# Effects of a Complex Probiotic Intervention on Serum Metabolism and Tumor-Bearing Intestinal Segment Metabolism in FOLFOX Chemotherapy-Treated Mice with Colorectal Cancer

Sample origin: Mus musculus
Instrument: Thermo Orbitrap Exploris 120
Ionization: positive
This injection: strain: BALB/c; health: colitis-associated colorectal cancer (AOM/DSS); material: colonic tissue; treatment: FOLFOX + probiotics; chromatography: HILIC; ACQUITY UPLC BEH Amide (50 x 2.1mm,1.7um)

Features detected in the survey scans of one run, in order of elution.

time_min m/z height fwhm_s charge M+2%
3.24 242.150 8.9e4 4 - -
3.24 92.070 8.9e4 11 - -
3.24 141.113 8.7e4 14 - -
3.24 193.144 8.4e4 13 - -
3.24 146.092 7.5e4 7 - -
3.24 113.071 6.4e4 14 - -
3.25 262.977 3.8e5 7 1 23
3.25 315.177 1.9e5 4 - -
3.25 165.102 1.3e5 16 - -
3.25 114.055 1.1e5 10 - -
3.25 363.930 9.3e4 8 - -
3.25 442.958 8.8e4 7 - -
3.25 281.930 8.1e4 6 - -
3.25 113.046 7.2e4 11 - -
3.25 183.062 7.1e4 14 - -
3.27 179.118 2.2e5 19 - -
3.27 130.159 1.8e5 20 - -
3.27 200.894 1.5e5 10 - -
3.27 125.071 1.4e5 16 - -
3.27 184.003 1.2e5 7 - -
3.27 168.025 1.1e5 7 - -
3.27 224.892 1.1e5 7 - -
3.27 137.107 9.0e4 14 - -
3.27 199.180 7.7e4 19 - -
3.27 318.947 7.2e4 8 - -
3.27 193.133 7.0e4 14 - -
3.27 151.123 6.9e4 15 - -
3.27 138.055 6.3e4 14 - -
3.28 78.956 5.6e5 20 - -
3.28 288.203 4.0e5 5 - -
3.28 123.941 3.6e5 7 - -
3.28 182.092 3.6e5 4 - -
3.28 136.062 3.3e5 14 - -
3.28 88.076 2.0e5 14 - -
3.28 165.065 1.7e5 13 - -
3.28 228.195 1.5e5 13 - -
3.28 258.145 1.4e5 3 - -
3.28 112.062 1.3e5 10 - -
3.28 182.081 1.1e5 8 - -
3.28 201.123 9.4e4 4 - -
3.28 212.164 7.7e4 7 - -
3.28 170.117 7.5e4 5 - -
3.28 113.107 6.7e4 14 - -
3.28 146.056 6.7e4 4 - -
3.28 88.050 6.6e4 12 - -
3.29 200.103 8.1e5 3 - -
3.29 276.166 7.5e5 4 - -
3.29 86.096 7.2e5 8 - -
3.29 144.982 5.4e5 13 - -
3.29 128.070 4.6e5 7 - -
3.29 122.081 4.3e5 10 - -
3.29 148.097 4.1e5 8 - -
3.29 157.083 4.0e5 5 - -
3.29 103.123 3.7e5 6 - -
3.29 177.087 3.6e5 2 - -
3.29 203.150 2.8e5 6 - -
3.29 146.980 2.6e5 12 - -
3.29 180.978 2.1e5 6 - -
3.29 156.077 2.1e5 9 - -
3.29 163.050 2.0e5 9 - -
3.29 216.134 2.0e5 16 - -
3.29 103.050 1.9e5 6 - -
3.29 145.133 1.7e5 15 - -
3.29 206.102 1.6e5 4 - -
3.29 276.195 1.3e5 9 - -
3.29 128.082 1.2e5 17 - -
3.29 163.933 1.2e5 4 - -
3.29 100.112 1.2e5 15 - -
3.29 317.193 1.2e5 7 - -
3.29 115.123 1.1e5 20 - -
3.29 352.018 1.1e5 3 - -
3.29 258.109 9.7e4 10 - -
3.29 208.918 9.4e4 4 - -
3.29 165.138 9.2e4 15 - -
3.29 180.904 9.0e4 4 - -
3.29 131.081 9.0e4 14 - -
3.29 186.123 8.9e4 9 - -
3.29 195.122 8.1e4 14 - -
3.29 288.253 8.0e4 9 - -
3.29 81.045 7.9e4 13 - -
3.29 118.061 7.8e4 4 - -
3.29 164.037 7.8e4 12 - -
3.29 98.096 7.7e4 19 - -
3.29 115.069 7.7e4 18 - -
3.29 310.176 7.5e4 16 - -
3.29 103.061 6.9e4 9 - -
3.29 140.056 6.7e4 10 - -
3.30 129.066 9.0e5 3 - -
3.30 232.165 6.4e5 3 - -
3.30 184.920 4.5e5 3 - -
3.30 266.865 2.6e5 4 - -
3.30 134.019 2.4e5 4 - -
3.30 189.970 2.2e5 5 - -
3.30 144.077 2.2e5 3 - -
3.30 254.147 2.0e5 4 - -
3.30 245.124 1.5e5 4 - -
3.30 177.138 1.0e5 17 - -
3.30 351.843 8.7e4 3 - -
3.30 355.154 8.1e4 6 - -
3.32 345.947 4.1e5 2 - -
3.32 387.235 3.4e5 3 - -
3.32 279.975 3.0e5 2 - -
3.32 385.940 2.0e5 5 - -
3.32 164.930 1.8e5 5 - -
3.32 361.978 1.6e5 4 - -
3.32 208.156 9.8e4 22 - -
3.33 301.010 3.6e5 4 - -
3.33 297.978 2.7e5 3 - -
3.33 337.971 2.7e5 3 - -
3.33 232.007 1.9e5 3 - -
3.33 215.139 1.8e5 15 - -
3.33 192.015 1.6e5 3 - -
3.33 376.942 1.6e5 3 - -
3.33 222.005 9.3e4 8 - -
3.34 364.008 9.5e5 4 - -
3.34 307.110 9.0e5 3 - -
3.34 449.969 7.9e5 4 - -
3.34 595.952 7.9e5 3 1 -
3.34 493.933 5.8e5 4 - -
3.34 369.084 5.6e5 2 - -
3.34 573.970 5.5e5 5 - -
3.34 511.970 5.4e5 4 - -
3.34 275.160 5.4e5 3 - -
3.34 366.982 5.0e5 4 - -
3.34 365.987 4.4e5 3 - -
3.34 404.000 4.0e5 3 - -
3.34 679.934 3.8e5 4 1 -
3.34 617.933 3.5e5 4 - -
3.34 665.021 3.4e5 3 - -
3.34 701.915 3.3e5 3 - -
3.34 763.916 3.2e5 3 - -
3.34 72.056 3.2e5 3 - -
3.34 413.074 3.0e5 2 - -
3.34 87.080 2.9e5 4 - -
3.34 296.918 2.9e5 9 - -
3.34 847.900 2.8e5 3 - -
3.34 785.899 2.5e5 3 - -
3.34 869.880 2.2e5 4 - -
3.34 406.975 2.1e5 3 - -
3.34 575.936 2.1e5 3 - -
3.34 427.987 2.0e5 3 - -
3.34 472.947 1.8e5 4 - -
3.34 273.167 8.2e4 3 - -
3.35 298.036 8.2e5 3 - -
3.35 258.043 8.2e5 3 - -
3.35 526.883 5.8e5 8 - -
3.35 427.962 5.7e5 4 - -
3.35 533.951 5.6e5 4 - -
3.35 471.951 5.5e5 3 - -
3.35 435.056 5.4e5 3 - -
3.35 210.956 5.1e5 11 - -
3.35 469.972 3.8e5 5 - -
3.35 170.032 3.4e5 4 - -
3.35 555.933 3.1e5 3 - -
3.35 158.030 2.6e5 3 - -
3.35 509.964 2.3e5 3 - -
3.35 931.881 2.1e5 3 - -
3.35 953.861 2.1e5 3 - -
3.35 198.069 1.8e5 3 - -
3.35 593.972 1.8e5 3 - -
3.35 340.046 1.7e5 3 - -
3.35 533.926 1.6e5 3 - -
3.35 782.775 1.5e5 3 - -
3.35 551.975 1.4e5 3 - -
3.35 403.943 1.3e5 3 - -
3.35 202.180 1.2e5 16 - -
3.35 496.421 9.3e4 5 - -
3.36 332.952 1.0e6 9 - -
3.36 292.959 9.4e5 9 - -
3.36 402.882 8.9e5 9 - -
3.36 398.924 8.2e5 7 - -
3.36 486.864 7.7e5 8 - -
3.36 570.847 6.8e5 7 - -
3.36 632.847 5.6e5 7 - -
3.36 548.864 5.4e5 8 - -
3.36 484.885 3.7e5 7 - -
3.36 480.927 3.3e5 7 - -
3.36 528.849 3.0e5 8 - -
3.36 800.810 2.9e5 7 - -
3.36 738.810 2.3e5 8 - -
3.36 614.810 2.3e5 8 - -
3.36 610.864 2.2e5 7 - -
3.36 566.889 1.4e5 3 - -
3.36 87.055 1.2e5 22 - -
3.37 424.864 9.1e5 8 - -
3.37 446.846 8.5e5 8 - -
3.37 654.829 5.5e5 7 1 -
3.37 464.882 5.2e5 8 - -
3.37 508.846 5.2e5 7 - -
3.37 592.828 3.8e5 8 1 -
3.37 546.885 3.5e5 7 - -
3.37 716.829 3.4e5 7 1 -
3.37 530.828 2.7e5 7 - -
3.37 552.810 2.7e5 5 - -
3.37 486.840 2.4e5 7 - -
3.37 906.775 1.8e5 4 - -
3.38 318.900 7.8e5 9 - -
3.38 400.903 7.1e5 8 - -
3.38 438.916 5.8e5 7 - -
3.38 462.878 5.4e5 7 - -
3.38 356.856 4.6e5 12 - -
3.38 246.156 4.6e5 12 - -
3.38 652.849 4.2e5 6 - -
3.38 630.867 3.9e5 6 - -
3.38 462.902 3.5e5 8 - -
3.38 524.903 3.2e5 7 - -
3.38 396.848 2.6e5 8 - -
3.38 590.849 2.5e5 7 - -
3.38 247.140 2.5e5 4 - -
3.38 884.794 2.3e5 7 1 -
3.38 506.866 2.2e5 7 - -
3.38 760.791 1.5e5 7 - -
3.38 544.880 1.5e5 7 - -
3.38 460.924 1.5e5 6 - -
3.38 483.902 1.2e5 10 - -
3.39 401.898 4.7e5 8 - -
3.39 374.962 4.1e5 8 - -
3.39 504.888 3.9e5 7 - -
3.39 676.811 3.6e5 7 1 -
3.39 160.133 3.2e5 3 - -
3.39 380.900 2.7e5 7 - -
3.39 85.029 2.7e5 3 - -
3.39 465.853 2.6e5 5 - -
3.39 698.793 2.5e5 6 - -
3.39 252.928 2.5e5 7 - -
3.39 438.859 2.3e5 10 - -
3.39 100.113 2.3e5 3 - -
3.39 968.776 2.1e5 7 - -
3.39 330.009 2.1e5 13 - -
3.39 358.892 2.0e5 7 - -
3.39 822.792 1.9e5 5 - -
3.39 668.823 1.8e5 4 - -
3.39 598.976 1.7e5 5 - -
3.39 736.831 1.6e5 6 - -
3.39 526.431 1.5e5 5 - -
3.39 414.954 1.4e5 8 - -
3.39 692.784 1.3e5 5 - -
3.39 496.958 1.2e5 6 - -
3.39 568.841 1.1e5 7 - -
3.40 203.139 6.3e5 3 - -
3.40 426.987 3.1e5 16 - -
3.40 568.867 2.6e5 6 - -
3.40 441.891 2.3e5 9 - -
3.40 694.847 2.2e5 7 - -
3.40 531.824 2.1e5 5 - -
3.40 208.938 1.8e5 9 - -
3.40 493.013 1.7e5 8 - -
3.40 520.919 1.7e5 7 - -
3.40 249.001 1.6e5 7 - -
3.40 227.223 1.6e5 58 - -
3.40 540.446 1.2e5 11 - -
3.42 359.888 6.7e5 8 - -
3.42 425.859 5.8e5 8 - -
3.42 487.859 2.8e5 5 - -
3.42 633.843 2.8e5 7 - -
3.42 882.814 2.7e5 6 - -
3.42 465.878 2.6e5 8 - -
3.42 527.879 2.5e5 7 - -
3.42 516.974 2.4e5 8 - -
3.42 549.860 2.0e5 6 - -
3.42 570.457 1.8e5 7 - -
3.42 542.857 1.8e5 8 - -
3.42 631.864 1.6e5 5 - -
3.42 440.837 1.5e5 9 - -
3.42 692.867 1.5e5 7 - -
3.42 441.833 1.5e5 6 - -
3.42 485.881 1.4e5 9 - -
3.42 334.874 1.2e5 9 - -
3.42 523.895 9.5e4 5 - -
3.43 335.926 5.1e5 9 - -
3.43 411.010 5.0e5 12 1 -
3.43 295.934 4.2e5 12 - -
3.43 203.102 2.7e5 3 - -
3.43 418.856 2.2e5 3 - -
3.43 403.877 2.2e5 9 - -
3.43 372.887 2.1e5 8 - -
3.43 571.843 2.0e5 7 - -
3.43 507.863 1.7e5 6 - -
3.43 377.937 1.7e5 11 - -
3.43 462.820 1.4e5 9 - -
3.43 525.899 1.4e5 6 - -
3.43 348.926 1.4e5 13 - -
3.44 290.884 9.4e5 13 - -
3.44 329.007 6.2e5 21 - -
3.44 332.894 3.9e5 10 - -
3.44 338.901 2.6e5 8 - -
3.44 260.196 1.8e5 5 - -
3.44 186.912 1.8e5 13 - -
3.44 434.971 1.5e5 12 - -
3.44 414.898 1.4e5 3 - -
3.45 250.891 8.2e5 14 - -
3.45 144.102 7.1e5 3 - -
3.45 253.923 4.1e5 16 - -
3.45 335.869 3.6e5 12 - -
3.45 226.904 1.2e5 8 - -
3.45 204.098 9.9e4 3 - -
3.45 286.942 9.7e4 10 - -
3.45 297.913 7.5e4 5 - -
3.45 392.906 6.6e4 4 - -
3.46 274.187 1.8e5 5 - -
3.46 187.108 1.5e5 5 - -
3.46 224.128 1.3e5 31 - -
3.46 331.931 1.2e5 8 - -
3.46 260.171 1.1e5 15 - -
3.46 261.144 1.1e5 6 - -
3.46 248.005 9.5e4 14 - -
3.46 132.061 9.0e4 4 - -
3.46 153.063 8.6e4 6 - -
3.46 371.923 8.0e4 5 - -
3.46 129.957 7.8e4 8 - -
3.46 368.945 6.4e4 8 - -
3.47 227.114 3.8e5 33 - -
3.47 173.103 3.2e5 14 - -
3.47 75.055 3.0e5 14 - -
3.47 229.962 3.0e5 14 - -
3.47 344.983 2.9e5 26 - -
3.47 266.923 2.7e5 18 - -
3.47 288.202 1.9e5 5 - -
3.47 129.113 1.9e5 11 - -
3.47 160.097 1.9e5 21 - -
3.47 145.108 1.9e5 17 - -
3.47 127.098 1.6e5 15 - -
3.47 103.050 1.6e5 10 - -
3.47 213.931 1.5e5 13 - -
3.47 234.108 1.4e5 3 - -
3.47 74.071 1.4e5 24 - -
3.47 174.160 1.3e5 33 - -
3.47 351.900 1.1e5 11 - -
3.47 298.908 1.0e5 10 - -
3.47 205.118 9.7e4 15 - -
3.47 271.973 9.4e4 12 - -
3.47 109.076 9.3e4 15 - -
3.47 158.172 8.9e4 13 - -
3.47 103.086 8.8e4 14 - -
3.48 99.055 1.0e6 6 - -
3.48 246.119 4.6e5 4 - -
3.48 184.920 3.5e5 13 - -
3.48 131.081 2.5e5 6 - -
3.48 332.192 2.0e5 3 - -
3.48 159.162 1.3e5 32 - -
3.48 85.076 1.2e5 15 - -
3.48 128.143 1.2e5 71 - -
3.48 76.039 9.1e4 13 - -
3.48 157.097 8.0e4 13 - -
3.48 308.933 7.4e4 9 - -
3.48 265.959 6.6e4 7 - -
3.48 76.076 6.6e4 14 - -
3.49 247.004 5.8e5 21 - -
3.49 302.974 1.7e5 21 - -
3.49 104.065 1.6e5 7 - -
3.49 125.082 1.3e5 11 - -
3.49 128.082 1.1e5 31 - -
3.49 102.066 9.8e4 15 - -
3.49 146.925 9.5e4 13 - -
3.49 266.865 9.1e4 13 - -
3.49 103.068 8.2e4 3 - -
3.49 347.960 7.0e4 13 - -
3.51 147.959 2.0e5 14 - -
3.51 270.156 1.9e5 4 - -
3.51 269.897 1.3e5 13 - -
3.51 91.058 1.0e5 6 - -
3.51 98.096 8.5e4 13 - -
3.51 384.150 7.3e4 11 - -
3.51 100.039 6.8e4 4 - -
3.51 248.149 6.6e4 9 - -
3.51 199.119 6.4e4 4 - -
3.51 350.937 6.3e4 8 - -
3.52 142.134 8.8e5 15 - -
3.52 262.981 5.1e5 24 - -
3.52 84.081 4.4e5 34 - -
3.52 166.053 3.9e5 7 - -
3.52 189.970 3.5e5 15 - -
3.52 164.029 2.2e5 13 - -
3.52 190.992 1.9e5 4 - -
3.52 98.071 1.2e5 15 - -
3.52 232.937 9.9e4 13 - -
3.52 210.017 8.9e4 4 - -
3.52 266.172 7.5e4 13 - -
3.52 80.948 6.4e4 13 - -
3.53 230.113 8.8e5 4 - -
3.53 275.135 4.1e5 4 - -
3.53 256.094 3.7e5 8 - -
3.53 71.060 2.5e5 8 - -
3.53 246.108 2.3e5 6 - -
3.53 288.166 2.3e5 3 - -
3.53 212.974 1.9e5 4 - -
3.53 230.124 1.2e5 11 - -
3.53 311.908 1.1e5 13 - -
3.53 158.173 8.7e4 11 - -
3.53 245.936 8.5e4 12 - -
3.53 120.003 8.0e4 8 - -
3.53 184.108 7.3e4 11 - -
3.53 255.145 7.3e4 13 - -
3.53 196.009 6.8e4 3 - -
3.54 263.076 5.2e5 3 - -
3.54 160.108 5.0e5 4 - -
3.54 120.011 4.4e5 3 - -
3.54 88.021 2.8e5 3 - -
3.54 215.139 1.4e5 6 - -
3.54 151.096 6.6e4 15 - -
